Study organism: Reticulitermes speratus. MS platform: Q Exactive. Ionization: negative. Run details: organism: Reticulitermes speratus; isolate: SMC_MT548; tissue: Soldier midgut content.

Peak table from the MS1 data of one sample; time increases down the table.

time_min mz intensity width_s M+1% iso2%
27.77 434.1641 1.2e4 123 - -
27.80 430.8850 1.6e4 88 - -
27.83 380.8993 1.3e4 61 - -
27.83 488.8784 1.3e4 48 - -
27.85 508.8729 2.2e4 166 - -
27.88 496.8255 1.3e4 12 - -
27.91 257.9592 1.4e4 43 - -
27.91 456.8853 1.4e4 52 - -
27.91 510.8691 1.4e4 30 - -
27.91 437.8460 1.3e4 18 - -
27.91 443.8648 1.2e4 16 - -
27.93 507.7995 1.5e4 31 - -
27.93 227.8937 1.4e4 39 - -
27.93 410.9343 1.3e4 55 - -
27.93 435.8933 1.3e4 70 - -
27.93 447.9225 1.2e4 13 - -
27.98 346.1767 1.9e4 8 - -
27.98 261.8508 1.5e4 13 - -
28.01 630.8012 1.5e4 131 - -
28.01 422.9437 1.3e4 8 - -
28.06 452.8488 1.5e4 53 - -
28.06 588.7627 1.3e4 48 - -
28.15 614.8264 1.7e4 101 - -
28.21 437.9887 1.5e4 75 - -
28.23 289.9371 1.5e4 80 - -
28.23 283.9291 1.3e4 122 - -
28.23 469.8659 1.2e4 14 - -
28.26 472.8347 2.8e4 15 - -
28.26 348.8586 2.3e4 10 - -
28.26 557.8317 1.9e4 12 - -
28.26 375.8431 1.9e4 11 - -
28.26 432.8195 1.7e4 52 - -
28.26 349.8677 1.6e4 8 - -
28.26 458.8594 1.6e4 110 - -
28.26 343.0448 1.4e4 8 - -
28.26 418.8449 1.4e4 25 - -
28.26 315.0496 1.3e4 21 - -
28.29 335.8614 1.8e4 17 - -
28.29 236.9290 1.8e4 63 - -
28.37 555.7977 1.3e4 30 - -
28.37 268.0069 1.3e4 75 - -
28.40 505.8014 1.6e4 86 - -
28.40 416.8317 1.3e4 144 - -
28.40 422.8492 1.3e4 24 - -
28.43 349.9440 1.8e4 34 - -
28.43 362.9410 1.7e4 53 - -
28.43 254.9394 1.2e4 12 - -
28.49 294.9533 1.8e4 205 - -
28.49 566.7719 1.4e4 22 - -
28.49 253.9183 1.3e4 116 - -
28.55 542.8209 1.5e4 17 - -
28.55 251.9820 1.3e4 33 - -
28.57 343.1238 1.5e4 102 - -
28.57 325.8619 1.5e4 160 - -
28.63 649.4442 1.8e4 10 - -
28.63 300.9017 1.5e4 147 - -
28.65 404.9178 1.3e4 29 - -
28.69 354.8610 1.7e4 405 - -
28.69 418.8448 1.5e4 32 - -
28.71 355.3212 1.5e4 12 - -
28.79 248.8996 2.0e4 53 - -
28.79 496.8250 1.6e4 66 - -
28.82 501.8578 2.7e4 21 - -
28.82 630.8009 1.6e4 23 - -
28.82 246.9648 1.3e4 51 - -
28.84 408.8938 1.5e4 19 - -
28.84 343.0446 1.4e4 48 - -
28.90 468.2806 1.8e4 14 - -
28.90 547.1533 1.8e4 195 - -
28.93 454.2906 2.1e4 16 - -
28.93 526.8453 1.5e4 23 - -
28.93 238.9312 1.5e4 98 - -
28.93 443.8646 1.4e4 27 - -
28.96 596.2125 3.0e4 16 - -
28.96 495.3168 1.9e4 30 - -
28.96 613.4709 1.8e4 17 - -
28.96 452.8492 1.5e4 24 - -
28.96 454.8915 1.3e4 164 - -
28.96 552.8564 1.3e4 21 - -
28.99 495.2978 2.1e4 22 - -
28.99 335.8614 1.8e4 7 - -
28.99 831.5010 1.5e4 14 - -
29.02 530.8651 2.5e4 43 - -
29.02 458.8586 1.8e4 40 - -
29.08 437.8459 1.4e4 64 - -
29.11 679.4553 1.5e4 7 - -
29.13 400.8360 1.6e4 112 - -
29.13 492.8054 1.5e4 24 - -
29.13 343.8935 1.4e4 27 - -
29.13 328.9835 1.3e4 23 - -
29.13 311.8511 1.3e4 25 - -
29.16 630.8009 1.5e4 20 - -
29.19 634.4456 1.9e4 8 - -
29.19 378.7777 1.5e4 22 - -
29.19 488.8783 1.2e4 15 - -
29.23 261.8507 1.7e4 15 - -
29.30 550.7973 1.5e4 22 - -
29.36 459.8738 1.4e4 68 - -
29.42 693.4708 1.8e4 10 - -
29.45 428.8241 1.7e4 21 - -
